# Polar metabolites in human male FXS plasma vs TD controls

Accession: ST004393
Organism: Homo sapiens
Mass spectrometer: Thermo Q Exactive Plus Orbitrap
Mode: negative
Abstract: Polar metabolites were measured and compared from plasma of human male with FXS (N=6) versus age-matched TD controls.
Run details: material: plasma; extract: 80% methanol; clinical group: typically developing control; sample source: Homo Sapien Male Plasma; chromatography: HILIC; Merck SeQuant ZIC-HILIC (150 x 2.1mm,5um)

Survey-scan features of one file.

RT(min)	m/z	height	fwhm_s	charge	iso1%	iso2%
10.62	185.046	8.5e4	13	-	-	-
10.62	190.062	8.5e4	6	-	-	-
10.62	118.003	8.2e4	13	-	-	-
10.62	151.061	8.1e4	13	-	-	-
10.62	167.057	7.9e4	40	-	-	-
10.62	100.003	7.6e4	7	-	-	-
10.62	227.068	7.5e4	4	-	-	-
10.62	118.050	6.8e4	27	-	-	-
10.64	96.968	5.4e5	13	-	-	-
10.64	144.066	8.3e4	26	-	-	-
10.66	90.970	4.5e5	65	-	-	-
10.66	78.958	3.6e5	9	-	-	-
10.66	133.051	3.0e5	9	-	-	-
10.66	288.950	2.1e5	13	-	-	-
10.66	172.950	1.1e5	9	-	-	-
10.66	172.951	1.0e5	6	-	-	-
10.66	95.012	6.7e4	7	-	-	-
10.69	172.965	1.2e5	9	-	-	-
10.74	340.931	1.8e5	8	1	11	10
10.74	562.858	1.3e5	6	1	32	27
10.74	411.090	1.2e5	62	-	-	-
10.74	262.953	8.9e4	6	-	-	-
10.74	418.908	8.4e4	7	1	22	-
10.74	236.105	6.6e4	85	-	-	-
10.74	484.880	4.5e5	6	1	26	16
10.74	474.843	8.6e4	5	1	46	-
10.74	466.869	7.4e4	6	1	22	15
10.76	174.946	4.1e5	9	-	-	-
10.76	137.940	3.8e5	7	-	-	-
10.76	234.914	2.9e5	4	-	-	-
10.76	252.924	2.0e5	5	-	-	-
10.76	142.980	1.8e5	6	-	-	-
10.76	248.080	1.1e5	5	2	32	-
10.76	259.013	8.9e4	12	-	-	-
10.76	499.150	8.9e4	9	1	44	-
10.76	103.998	8.2e4	19	-	-	-
10.76	330.902	6.8e4	4	-	-	-
10.76	351.057	1.7e5	6	1	21	-
10.76	426.880	1.6e5	6	1	22	20
10.76	312.892	1.3e5	6	-	-	-
10.78	348.903	7.9e5	7	1	14	16
10.78	139.006	2.4e5	10	-	-	-
10.78	165.040	1.2e5	29	-	-	-
10.78	408.870	8.5e4	14	-	-	-
10.78	274.897	7.9e4	10	-	-	-
10.78	185.154	6.7e4	36	-	-	-
10.79	330.892	4.2e5	12	1	14	13
10.81	96.968	5.0e5	14	-	-	-
10.81	79.956	3.8e5	6	-	-	-
10.81	96.947	1.1e5	6	-	-	-
10.81	272.922	8.8e4	7	-	-	-
10.81	138.019	7.7e4	29	-	-	-
10.81	253.914	4.9e5	10	1	27	-
10.83	105.045	7.5e5	6	-	-	-
10.83	92.024	7.4e5	7	-	-	-
10.83	93.008	6.8e5	6	-	-	-
10.83	150.066	6.7e5	6	-	-	-
10.83	172.062	6.5e5	6	-	-	-
10.83	186.078	6.4e5	6	-	-	-
10.83	147.067	6.3e5	6	-	-	-
10.83	202.073	6.1e5	6	-	-	-
10.83	160.051	6.0e5	6	-	-	-
10.83	173.046	5.8e5	6	-	-	-
10.83	162.066	5.8e5	6	-	-	-
10.83	108.019	5.7e5	6	-	-	-
10.83	198.078	5.7e5	6	-	-	-
10.83	187.062	5.6e5	6	-	-	-
10.83	119.024	5.5e5	6	-	-	-
10.83	146.035	5.0e5	6	-	-	-
10.83	189.078	4.9e5	6	-	-	-
10.83	158.046	4.9e5	6	-	-	-
10.83	149.046	4.8e5	6	-	-	-
10.83	144.056	4.5e5	6	-	-	-
10.83	116.024	4.3e5	6	-	-	-
10.83	124.050	4.1e5	6	-	-	-
10.83	216.088	3.9e5	6	-	-	-
10.83	214.073	3.9e5	6	-	-	-
10.83	184.062	3.9e5	6	-	-	-
10.83	201.078	3.9e5	6	-	-	-
10.83	177.077	3.8e5	6	-	-	-
10.83	135.055	3.4e5	6	-	-	-
10.83	210.078	3.4e5	6	-	-	-
10.83	228.089	3.3e5	3	1	2	-
10.83	164.046	3.3e5	6	-	-	-
10.83	174.066	3.3e5	6	-	-	-
10.83	95.024	3.2e5	7	-	-	-
10.83	196.062	3.2e5	6	-	-	-
10.83	146.071	3.2e5	6	-	-	-
10.83	110.035	3.1e5	7	-	-	-
10.83	89.013	3.1e5	6	-	-	-
10.83	183.067	3.1e5	6	-	-	-
10.83	213.089	3.1e5	6	-	-	-
10.83	158.035	3.0e5	6	-	-	-
10.83	135.030	3.0e5	6	-	-	-
10.83	173.082	3.0e5	6	-	-	-
10.83	155.035	2.9e5	6	-	-	-
10.83	205.072	2.9e5	6	-	-	-
10.83	188.057	2.8e5	6	-	-	-
10.83	199.062	2.7e5	6	-	-	-
10.83	156.056	2.7e5	6	-	-	-
10.83	138.066	2.5e5	6	-	-	-
10.83	211.073	2.5e5	6	-	-	-
10.83	150.030	2.4e5	6	-	-	-
10.83	169.051	2.4e5	6	-	-	-
10.83	191.057	2.4e5	6	-	-	-
10.83	190.073	2.4e5	7	-	-	-
10.83	152.046	2.4e5	6	-	-	-
10.83	200.057	2.4e5	6	-	-	-
10.83	185.046	2.3e5	6	-	-	-
10.83	225.089	2.3e5	4	-	-	-
10.83	108.055	2.2e5	6	-	-	-
10.83	241.084	2.2e5	3	-	-	-
10.83	166.061	2.1e5	6	-	-	-
10.83	217.073	2.1e5	6	-	-	-
10.83	226.073	2.1e5	3	-	-	-
10.83	203.057	2.1e5	6	-	-	-
10.83	172.051	2.0e5	6	-	-	-
10.83	176.082	2.0e5	6	-	-	-
10.83	176.057	2.0e5	6	-	-	-
10.83	119.060	2.0e5	7	-	-	-
10.83	178.061	2.0e5	6	-	-	-
10.83	212.094	2.0e5	6	-	-	-
10.83	123.019	2.0e5	6	-	-	-
10.83	149.035	1.9e5	6	-	-	-
10.83	120.019	1.9e5	6	-	-	-
10.83	151.050	1.9e5	56	-	-	-
10.83	160.062	1.9e5	6	-	-	-
10.83	176.046	1.8e5	6	-	-	-
10.83	200.094	1.8e5	6	-	-	-
10.83	229.084	1.8e5	3	-	-	-
10.83	165.077	1.8e5	6	-	-	-
10.83	230.105	1.8e5	3	-	-	-
10.83	185.082	1.8e5	7	-	-	-
10.83	170.046	1.8e5	6	-	-	-
10.83	243.100	1.8e5	3	-	-	-
10.83	255.100	1.8e5	3	-	-	-
10.83	162.030	1.7e5	6	-	-	-
10.83	230.068	1.7e5	4	-	-	-
10.83	158.071	1.7e5	6	-	-	-
10.83	161.082	1.7e5	6	-	-	-
10.83	177.041	1.6e5	6	-	-	-
10.83	148.062	1.6e5	6	-	-	-
10.83	191.093	1.6e5	6	-	-	-
10.83	242.105	1.6e5	3	-	-	-
10.83	240.089	1.6e5	4	-	-	-
10.83	330.842	1.4e5	10	-	-	-
10.83	115.029	1.4e5	6	-	-	-
10.83	227.105	1.3e5	3	-	-	-
10.83	244.084	1.3e5	3	-	-	-
10.83	224.094	1.3e5	3	-	-	-
10.83	164.082	1.3e5	6	-	-	-
10.83	232.084	1.3e5	4	-	-	-
10.83	162.077	1.3e5	6	-	-	-
10.83	239.105	1.2e5	4	-	-	-
10.83	223.074	1.2e5	6	-	-	-
10.83	188.093	1.2e5	4	-	-	-
10.83	215.056	1.1e5	9	-	-	-
10.83	254.105	1.1e5	4	-	-	-
10.83	222.078	1.1e5	4	-	-	-
10.83	271.095	1.1e5	4	-	-	-
10.83	227.068	1.1e5	4	-	-	-
10.83	151.062	1.0e5	6	-	-	-
10.83	154.061	9.9e4	6	-	-	-
10.83	271.925	9.8e4	6	-	-	-
10.83	117.045	9.8e4	6	-	-	-
10.83	238.084	9.7e4	4	-	-	-
10.83	282.111	9.6e4	3	-	-	-
10.83	231.100	9.6e4	4	-	-	-
10.83	257.115	9.5e4	4	-	-	-
10.83	269.116	9.4e4	4	-	-	-
10.83	264.100	9.1e4	4	-	-	-
10.83	252.100	9.0e4	4	-	-	-
10.83	155.045	9.0e4	6	-	-	-
10.83	250.085	8.7e4	4	-	-	-
10.83	135.066	8.4e4	10	-	-	-
10.83	95.012	8.4e4	13	-	-	-
10.83	220.083	8.4e4	5	-	-	-
10.83	246.100	8.4e4	3	-	-	-
10.83	252.089	8.4e4	4	-	-	-
10.83	268.095	8.4e4	4	-	-	-
10.83	265.085	8.2e4	4	-	-	-
10.83	294.111	8.1e4	4	-	-	-
10.83	259.095	8.0e4	4	-	-	-
10.83	231.088	7.9e4	4	-	-	-
10.83	242.068	7.9e4	4	-	-	-
10.83	267.100	7.7e4	6	-	-	-
10.83	278.116	7.6e4	4	-	-	-
10.83	280.095	7.6e4	4	-	-	-
10.83	238.073	7.5e4	4	-	-	-
10.83	281.116	7.5e4	4	-	-	-
10.83	249.090	7.3e4	4	-	-	-
10.83	256.084	7.3e4	4	-	-	-
10.83	239.068	7.2e4	4	-	-	-
10.83	235.074	7.1e4	4	-	-	-
10.83	225.078	7.0e4	4	-	-	-
10.83	251.105	6.6e4	6	-	-	-
10.83	228.052	6.5e4	4	-	-	-
10.83	283.095	6.4e4	4	-	-	-
10.84	254.911	4.5e5	11	-	-	-
10.84	258.100	6.6e4	6	-	-	-
